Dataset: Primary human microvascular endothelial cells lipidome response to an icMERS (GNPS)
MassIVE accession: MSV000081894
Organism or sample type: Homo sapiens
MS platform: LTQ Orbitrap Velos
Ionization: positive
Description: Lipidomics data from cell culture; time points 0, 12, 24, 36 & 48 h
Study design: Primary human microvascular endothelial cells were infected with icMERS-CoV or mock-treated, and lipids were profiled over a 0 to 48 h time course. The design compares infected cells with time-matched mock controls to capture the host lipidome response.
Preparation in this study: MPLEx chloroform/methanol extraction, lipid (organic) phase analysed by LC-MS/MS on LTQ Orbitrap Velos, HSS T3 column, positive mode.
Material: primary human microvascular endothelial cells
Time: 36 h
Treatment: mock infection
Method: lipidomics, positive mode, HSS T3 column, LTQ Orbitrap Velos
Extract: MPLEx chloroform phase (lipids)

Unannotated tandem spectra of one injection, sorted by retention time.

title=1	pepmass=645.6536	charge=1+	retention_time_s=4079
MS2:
627.657 <1000>
609.644 <130>
505.493 <102>
561.593 <97>
519.532 <92>
477.491 <85>
587.633 <80>
491.515 <75>
435.414 <74>
463.458 <74>
533.538 <73>
449.448 <67>
421.443 <67>
547.516 <65>
589.691 <60>
407.379 <60>
389.355 <56>
575.629 <53>
379.305 <52>
351.303 <47>
543.497 <46>
337.400 <45>
365.343 <44>
529.531 <41>
165.109 <39>
569.626 <38>
323.372 <37>
501.497 <33>
$$$$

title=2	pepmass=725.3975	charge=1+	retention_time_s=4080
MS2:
707.760 <1000>
351.399 <779>
708.610 <502>
669.638 <481>
364.264 <289>
706.769 <275>
339.947 <202>
365.316 <190>
425.494 <153>
668.683 <132>
452.512 <126>
426.472 <114>
578.635 <105>
667.774 <99>
453.465 <71>
524.563 <69>
454.499 <68>
440.528 <68>
641.730 <65>
362.342 <62>
361.436 <61>
627.706 <60>
539.539 <57>
592.652 <53>
689.703 <51>
438.414 <50>
467.537 <50>
591.635 <49>
$$$$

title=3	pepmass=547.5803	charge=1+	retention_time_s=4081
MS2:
529.658 <1000>
530.643 <711>
151.189 <179>
463.666 <110>
435.482 <99>
123.160 <97>
337.419 <90>
351.395 <78>
265.302 <76>
491.593 <71>
165.136 <67>
449.505 <65>
292.319 <63>
125.097 <59>
511.686 <51>
361.441 <48>
306.342 <36>
403.478 <35>
225.201 <30>
$$$$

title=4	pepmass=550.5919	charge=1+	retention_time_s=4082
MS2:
532.660 <1000>
533.638 <342>
294.350 <286>
300.351 <63>
297.367 <45>
298.363 <42>
$$$$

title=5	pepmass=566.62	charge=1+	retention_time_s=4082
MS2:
566.625 <1000>
300.327 <956>
282.316 <371>
267.269 <56>
298.311 <48>
548.569 <41>
310.348 <37>
328.358 <33>
272.295 <29>
$$$$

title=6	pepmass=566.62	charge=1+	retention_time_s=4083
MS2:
566.618 <1000>
300.308 <805>
549.611 <488>
282.318 <294>
548.721 <237>
298.317 <48>
326.323 <45>
536.723 <37>
547.696 <35>
310.333 <31>
$$$$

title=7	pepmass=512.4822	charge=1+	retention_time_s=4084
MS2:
300.340 <1000>
494.534 <483>
$$$$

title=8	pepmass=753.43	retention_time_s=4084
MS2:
641.506 <1000>
697.566 <285>
585.443 <161>
696.558 <53>
640.493 <32>
109.101 <31>
$$$$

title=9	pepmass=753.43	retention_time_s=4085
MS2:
697.592 <1000>
696.649 <361>
641.550 <115>
379.420 <81>
735.734 <62>
392.290 <42>
695.610 <40>
734.713 <31>
$$$$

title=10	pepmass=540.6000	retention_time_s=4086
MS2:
521.727 <1000>
522.727 <71>
$$$$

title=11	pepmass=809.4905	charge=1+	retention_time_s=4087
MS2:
435.452 <1000>
417.413 <505>
792.370 <144>
340.014 <142>
791.090 <34>
$$$$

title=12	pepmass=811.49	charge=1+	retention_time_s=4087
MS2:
435.445 <1000>
436.496 <807>
437.509 <696>
793.829 <487>
417.465 <472>
418.475 <443>
419.505 <440>
794.566 <230>
792.760 <200>
340.047 <168>
184.199 <124>
754.839 <106>
342.067 <100>
341.062 <74>
753.797 <69>
752.619 <40>
755.765 <40>
751.715 <37>
291.356 <35>
$$$$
